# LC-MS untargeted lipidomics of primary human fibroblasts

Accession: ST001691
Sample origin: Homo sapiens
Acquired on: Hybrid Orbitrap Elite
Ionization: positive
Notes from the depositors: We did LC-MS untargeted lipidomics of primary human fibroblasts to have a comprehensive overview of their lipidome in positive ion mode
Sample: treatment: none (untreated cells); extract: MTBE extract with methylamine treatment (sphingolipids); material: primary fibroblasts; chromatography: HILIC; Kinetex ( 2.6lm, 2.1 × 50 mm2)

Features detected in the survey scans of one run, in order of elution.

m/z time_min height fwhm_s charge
382.306 3.97 1.2e4 5 -
247.202 3.97 7.1e3 7 -
663.454 3.97 6.3e3 6 -
236.150 3.97 6.1e3 10 -
252.997 3.97 5.0e3 6 -
557.409 3.97 3.6e3 7 -
296.208 3.98 1.2e4 2 -
310.249 3.98 9.6e3 4 -
338.233 3.98 8.5e3 11 -
303.884 3.98 7.7e3 31 -
363.312 3.98 6.7e3 5 -
323.953 3.98 5.9e3 10 -
478.389 3.98 5.9e3 24 -
400.350 3.98 5.7e3 27 -
639.612 3.98 4.3e3 14 -
459.286 3.98 4.3e3 7 -
332.006 3.98 4.1e3 7 -
399.322 3.98 4.0e3 8 -
388.078 3.98 3.5e3 10 -
236.939 4.00 1.9e4 16 -
387.058 4.00 1.3e4 22 -
270.218 4.00 1.1e4 11 -
314.916 4.00 6.6e3 21 -
834.238 4.00 4.0e3 7 -
236.165 4.01 2.3e4 2 -
264.934 4.01 5.7e3 17 -
223.154 4.01 4.3e3 12 -
272.233 4.02 1.3e4 7 -
269.234 4.02 1.2e4 4 -
511.374 4.02 5.6e3 7 -
249.196 4.02 5.4e3 7 -
253.965 4.02 5.4e3 10 -
276.937 4.02 5.4e3 12 -
444.380 4.02 4.7e3 9 -
427.317 4.02 4.5e3 10 -
280.926 4.02 4.1e3 20 -
425.829 4.02 3.5e3 7 -
608.385 4.04 2.1e4 8 -
316.259 4.04 8.6e3 5 -
279.180 4.04 7.3e3 7 -
284.207 4.04 5.7e3 24 -
313.237 4.04 5.5e3 7 -
304.932 4.04 5.4e3 6 -
441.332 4.04 5.4e3 28 -
244.191 4.04 4.4e3 12 -
344.295 4.04 4.1e3 10 -
444.332 4.04 4.0e3 6 -
296.233 4.05 1.1e4 7 -
703.508 4.05 9.2e3 16 2
357.275 4.05 8.6e3 4 -
228.196 4.05 5.9e3 21 -
525.389 4.05 4.7e3 8 -
413.337 4.05 4.3e3 5 -
284.295 4.05 3.5e3 7 -
1136.804 4.06 2.8e4 3 1
379.307 4.06 2.3e4 4 -
1153.830 4.06 1.8e4 4 -
201.135 4.06 1.7e4 3 -
317.193 4.06 7.6e3 9 -
231.207 4.06 5.9e3 5 -
494.811 4.06 5.4e3 5 -
395.885 4.06 5.1e3 5 -
428.337 4.06 4.5e3 20 -
226.955 4.06 4.0e3 7 -
1146.332 4.06 3.9e3 13 -
318.948 4.06 3.4e3 7 -
1135.791 4.08 1.8e4 3 -
449.337 4.08 1.6e4 37 -
250.955 4.08 9.9e3 26 -
354.285 4.08 9.4e3 4 -
759.222 4.08 5.9e3 6 -
332.213 4.08 5.3e3 6 -
304.148 4.08 4.0e3 21 -
215.176 4.09 2.3e4 3 -
283.213 4.09 1.2e4 4 -
240.181 4.09 1.1e4 18 -
536.165 4.09 1.0e4 9 -
402.321 4.09 9.7e3 5 -
279.948 4.09 8.9e3 20 -
303.948 4.09 7.2e3 14 -
452.395 4.09 7.1e3 9 -
359.204 4.09 5.3e3 9 -
350.327 4.09 5.2e3 15 -
358.940 4.09 4.1e3 8 -
210.160 4.11 1.6e4 3 -
381.322 4.11 1.0e4 5 -
652.411 4.11 1.0e4 15 -
371.291 4.11 6.7e3 16 -
330.909 4.11 5.8e3 14 -
277.201 4.11 5.4e3 5 -
222.149 4.11 5.0e3 11 -
384.296 4.12 6.0e3 23 -
326.378 4.12 5.9e3 20 -
314.269 4.12 5.6e3 10 -
347.183 4.12 5.3e3 7 -
430.389 4.12 4.7e3 7 -
266.196 4.12 4.2e3 8 -
399.068 4.13 1.9e4 6 -
302.244 4.13 1.4e4 5 -
346.137 4.13 1.3e4 5 -
296.295 4.13 1.2e4 24 -
311.129 4.13 8.8e3 7 -
485.358 4.13 8.5e3 24 -
231.067 4.13 7.9e3 9 -
689.492 4.13 7.3e3 6 -
354.249 4.13 6.0e3 12 -
523.855 4.13 5.6e3 7 -
312.165 4.13 5.1e3 15 -
1503.281 4.13 4.4e3 9 -
236.939 4.15 2.4e4 11 -
309.937 4.15 2.0e4 23 -
239.195 4.15 1.5e4 5 -
385.061 4.15 1.4e4 30 -
290.916 4.15 1.1e4 9 -
295.212 4.15 8.6e3 33 -
477.369 4.15 8.5e3 9 -
262.921 4.15 8.4e3 7 -
450.358 4.15 8.2e3 7 -
322.259 4.15 5.8e3 12 -
696.438 4.15 5.8e3 10 -
465.377 4.15 5.3e3 21 -
210.185 4.15 4.9e3 7 -
221.139 4.15 4.8e3 12 -
613.555 4.15 4.7e3 33 -
386.327 4.15 4.7e3 18 -
296.906 4.15 4.5e3 12 -
363.293 4.16 1.5e4 20 -
378.358 4.16 5.7e3 12 -
212.118 4.16 3.6e3 3 -
371.327 4.17 7.8e3 7 -
331.150 4.17 6.0e3 9 -
316.914 4.17 5.5e3 6 -
287.078 4.19 1.4e4 7 -
427.378 4.19 7.8e3 29 -
249.170 4.19 5.3e3 8 -
643.407 4.19 5.0e3 5 2
240.934 4.19 4.5e3 15 -
287.077 4.20 9.5e3 11 -
389.269 4.20 4.9e3 6 -
312.238 4.20 3.9e3 7 -
681.484 4.20 3.9e3 9 -
365.291 4.22 1.7e4 5 -
725.521 4.22 9.0e3 12 2
343.296 4.22 8.2e3 9 -
224.186 4.22 7.9e3 7 -
402.094 4.22 6.7e3 6 -
309.063 4.22 5.5e3 17 -
639.612 4.22 4.9e3 6 -
269.175 4.22 3.6e3 5 -
420.319 4.23 8.2e3 24 -
336.311 4.23 7.3e3 10 -
363.859 4.23 6.7e3 10 -
663.454 4.23 6.1e3 12 -
468.389 4.23 5.2e3 12 -
300.217 4.23 5.0e3 8 -
388.254 4.23 4.4e3 8 -
217.107 4.24 2.3e4 36 -
200.176 4.24 9.2e3 3 -
437.345 4.24 9.0e3 7 -
321.050 4.24 7.8e3 5 -
327.254 4.24 4.9e3 7 -
345.903 4.24 4.7e3 4 -
253.216 4.24 3.9e3 7 -
261.149 4.24 3.2e3 6 -
258.218 4.26 2.9e4 2 -
273.167 4.26 2.5e4 5 -
346.137 4.26 1.3e4 6 -
395.885 4.26 9.0e3 7 -
335.864 4.26 8.3e3 7 -
254.175 4.26 6.7e3 7 -
467.861 4.26 5.7e3 6 -
235.181 4.26 5.3e3 7 -
310.231 4.26 5.2e3 7 -
277.910 4.26 4.4e3 7 -
282.228 4.26 4.2e3 12 -
331.170 4.26 3.7e3 27 -
362.926 4.27 2.9e4 3 -
331.209 4.27 2.6e4 4 -
285.882 4.27 2.5e4 7 -
331.887 4.27 2.3e4 6 -
353.869 4.27 1.8e4 5 -
288.922 4.27 1.4e4 4 -
281.905 4.27 1.2e4 5 -
421.856 4.27 1.0e4 5 -
217.105 4.27 1.0e4 8 -
261.131 4.27 7.5e3 6 -
201.160 4.27 7.4e3 4 -
215.126 4.27 7.2e3 4 -
356.909 4.27 7.2e3 3 -
450.341 4.27 6.9e3 8 -
259.152 4.27 6.9e3 8 -
399.874 4.27 6.8e3 5 2
489.843 4.27 6.2e3 4 -
381.864 4.27 5.4e3 5 -
450.321 4.27 5.3e3 14 -
255.196 4.27 4.8e3 6 -
319.266 4.27 4.3e3 8 -
262.253 4.27 4.1e3 12 -
227.176 4.27 3.7e3 8 -
307.863 4.28 1.1e4 4 -
